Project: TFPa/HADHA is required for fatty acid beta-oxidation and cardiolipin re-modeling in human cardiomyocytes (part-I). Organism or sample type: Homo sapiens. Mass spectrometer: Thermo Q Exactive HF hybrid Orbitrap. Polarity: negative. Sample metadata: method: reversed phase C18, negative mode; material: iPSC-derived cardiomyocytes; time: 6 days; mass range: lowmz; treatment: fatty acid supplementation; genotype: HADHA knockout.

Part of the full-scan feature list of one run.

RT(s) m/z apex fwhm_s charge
77 378.3378 1.6e5 5 -
77 542.3319 1.5e5 5 -
77 337.2361 1.5e5 5 -
78 140.9999 4.5e5 12 1
78 130.0399 4.8e5 44 -
78 344.2806 3.2e5 5 -
79 299.2016 2.5e5 3 1
79 246.9812 1.3e5 6 -
79 208.3533 1.3e5 6 -
79 116.9273 8.5e5 1 -
79 212.9266 2.0e5 4 -
79 211.2277 1.9e5 7 -
79 208.3507 1.4e5 5 -
80 301.2173 9.5e5 4 1
80 146.9649 8.8e5 3 -
80 122.0347 2.5e5 5 -
80 119.9458 2.3e5 6 -
80 215.8982 1.2e5 6 -
81 599.3207 8.1e5 5 1
81 127.0001 7.0e5 9 -
81 540.3310 6.8e5 4 1
81 530.3023 1.7e5 3 -
81 116.9273 8.1e5 4 -
81 120.0555 4.8e5 12 -
81 452.2783 4.0e5 3 1
81 134.8935 3.4e5 6 -
81 580.3623 2.4e5 3 1
81 524.2997 1.6e5 6 1
81 187.0968 1.4e5 3 -
82 116.9333 1.8e5 15 -
82 116.9713 1.4e5 6 -
82 212.0170 7.0e5 21 -
82 117.0446 1.5e5 59 -
82 584.3781 1.3e5 3 -
83 109.0395 4.0e5 28 -
83 478.3305 3.2e5 4 1
83 381.2630 1.6e5 6 -
83 570.3630 1.5e5 4 1
83 266.1790 1.4e5 4 -
83 142.0399 2.2e5 18 -
83 478.2943 1.6e5 4 -
83 143.9903 1.4e5 5 -
83 106.0398 5.4e5 12 -
83 118.0398 5.0e5 3 1
84 212.0967 1.6e5 8 -
84 508.3647 1.3e5 4 -
85 552.3521 4.3e5 4 1
85 305.2487 2.8e5 4 1
85 327.2539 2.4e5 3 -
85 460.3203 2.3e5 4 1
85 363.2515 2.0e5 4 -
85 538.3360 1.9e5 4 -
85 146.0349 1.4e5 30 -
85 118.0398 5.1e5 3 -
85 440.3747 3.7e5 4 1
85 380.3534 3.5e5 3 1
85 566.3678 3.5e5 4 1
85 293.1759 2.5e5 9 1
85 188.0920 1.8e5 3 -
85 528.3087 1.6e5 4 -
85 144.1019 1.3e5 4 -
86 568.3469 1.8e5 5 1
86 542.3233 1.7e5 4 -
86 349.2359 1.3e5 4 -
86 132.0192 5.8e5 9 -
86 120.0555 4.7e5 12 -
86 212.1274 4.5e5 8 -
87 100.9323 1.0e6 3 -
87 171.1018 2.8e5 5 -
88 212.1305 7.5e5 4 -
88 186.1128 8.4e5 4 1
88 489.2598 7.0e5 5 1
88 142.0192 2.2e5 84 -
88 118.0398 5.1e5 9 -
88 253.2171 5.0e5 4 1
89 301.1597 8.5e5 3 1
89 580.3624 5.9e5 3 1
89 101.9324 2.5e5 3 -
89 142.0400 2.1e5 100 -
89 566.3467 1.5e5 3 -
89 212.0202 6.6e5 9 -
89 134.8935 5.7e5 5 -
90 478.2940 5.2e5 4 1
90 528.3907 4.6e5 4 1
90 325.2747 2.6e5 4 1
91 127.0001 7.6e5 6 -
91 514.3753 1.2e5 4 -
91 568.3626 4.7e5 4 1
91 554.3467 1.6e5 4 -
91 212.9264 1.4e5 3 -
91 211.2277 1.3e5 2 -
92 119.9458 3.6e5 5 -
92 327.2330 4.7e5 4 1
93 339.2328 3.2e5 4 1
93 132.0192 4.9e5 7 -
93 212.1350 2.6e5 6 -
93 143.9904 1.8e5 11 -
94 119.9458 4.1e5 6 -
94 186.1129 6.9e5 4 1
95 510.3800 1.3e5 4 -
95 307.2644 2.1e5 4 1
96 212.1320 7.1e5 13 -
96 506.2892 1.2e5 3 1
97 136.8905 1.9e5 11 -
97 243.9531 1.6e5 8 -
97 121.9428 1.5e5 11 -
97 116.9712 3.3e5 11 -
97 246.9812 2.0e5 11 -
97 556.3051 1.6e5 3 -
98 212.0206 6.2e5 2 -
99 141.0000 4.7e5 18 -
99 120.0555 4.1e5 3 -
99 212.0556 2.8e5 4 -
99 279.2328 7.3e5 5 1
99 212.1288 6.8e5 8 -
99 544.3181 4.7e5 4 1
99 494.3249 2.9e5 3 1
100 132.0192 5.8e5 32 1
100 143.9145 4.7e5 46 -
100 636.3500 2.4e5 4 1
100 505.2551 2.3e5 3 1
100 626.3212 1.6e5 3 -
100 652.3452 1.4e5 3 -
100 212.0186 7.0e5 4 1
100 570.3417 2.2e5 4 -
101 571.3376 2.1e5 4 -
101 650.3663 1.7e5 4 -
101 145.0509 2.6e5 93 -
101 115.0289 1.4e5 7 -
101 368.2469 1.3e5 12 -
102 212.0521 1.3e5 5 -
103 120.0555 4.7e5 6 -
103 371.2201 1.4e5 3 -
103 385.2359 2.4e5 4 1
103 212.1001 1.3e5 14 -
103 393.2951 1.2e5 5 -
103 158.0350 1.2e5 4 -
103 208.3506 1.2e5 4 -
104 118.0398 5.1e5 23 -
104 211.2277 2.0e5 4 -
104 212.9263 1.9e5 4 -
105 106.0398 6.2e5 21 -
105 424.3435 2.7e5 3 1
105 484.3645 9.2e5 4 1
105 122.0348 2.7e5 26 -
105 470.3486 2.7e5 4 1
105 552.3520 1.3e5 4 -
107 212.1321 7.1e5 9 1
107 212.1281 5.2e5 4 1
107 116.9712 2.2e5 9 -
108 116.9274 1.0e6 2 -
108 212.0590 3.8e5 53 -
109 241.2170 9.9e5 4 1
109 105.0446 1.4e5 105 -
110 347.2203 1.6e5 4 -
110 449.3125 1.3e5 5 -
110 134.8935 6.7e5 3 -
110 361.2362 3.7e5 4 -
110 325.2384 2.9e5 3 -
110 136.8905 2.4e5 10 -
110 344.1353 1.7e5 4 -
110 139.0058 1.3e5 2 -
110 245.1908 1.2e5 3 -
111 212.0157 5.8e5 4 -
111 338.2702 5.0e5 3 1
112 144.0556 3.7e5 160 -
112 116.9712 3.0e5 8 -
112 491.3598 1.3e5 4 -
113 112.9844 2.0e5 14 -
113 121.9428 1.7e5 17 -
114 116.9275 9.7e5 2 -
114 212.0158 6.8e5 2 -
114 212.0934 2.5e5 4 -
114 222.9363 1.3e5 12 -
115 423.2755 7.6e5 4 1
115 413.2466 3.5e5 4 1
115 307.2643 3.2e5 4 1
115 239.0593 2.8e5 4 -
115 118.0035 2.1e5 38 -
116 212.0158 6.1e5 4 -
117 212.0208 5.4e5 4 -
117 212.0523 1.4e5 4 -
118 426.3592 3.1e5 3 1
118 462.3359 1.2e5 3 -
118 413.2911 9.9e5 3 1
118 472.3646 6.3e5 3 1
118 399.2751 3.3e5 3 1
118 554.3677 1.9e5 4 -
118 568.3837 1.8e5 3 1
118 544.3391 1.5e5 2 -
118 120.0555 4.6e5 14 -
118 136.0505 1.4e5 36 -
119 267.2330 1.7e5 6 -
122 212.0557 2.2e5 12 -
122 212.0967 1.2e5 3 -
123 463.3069 1.8e5 3 1
123 558.3329 1.4e5 3 -
123 582.3781 1.1e6 3 1
123 118.0398 4.7e5 7 -
123 568.3622 3.1e5 3 1
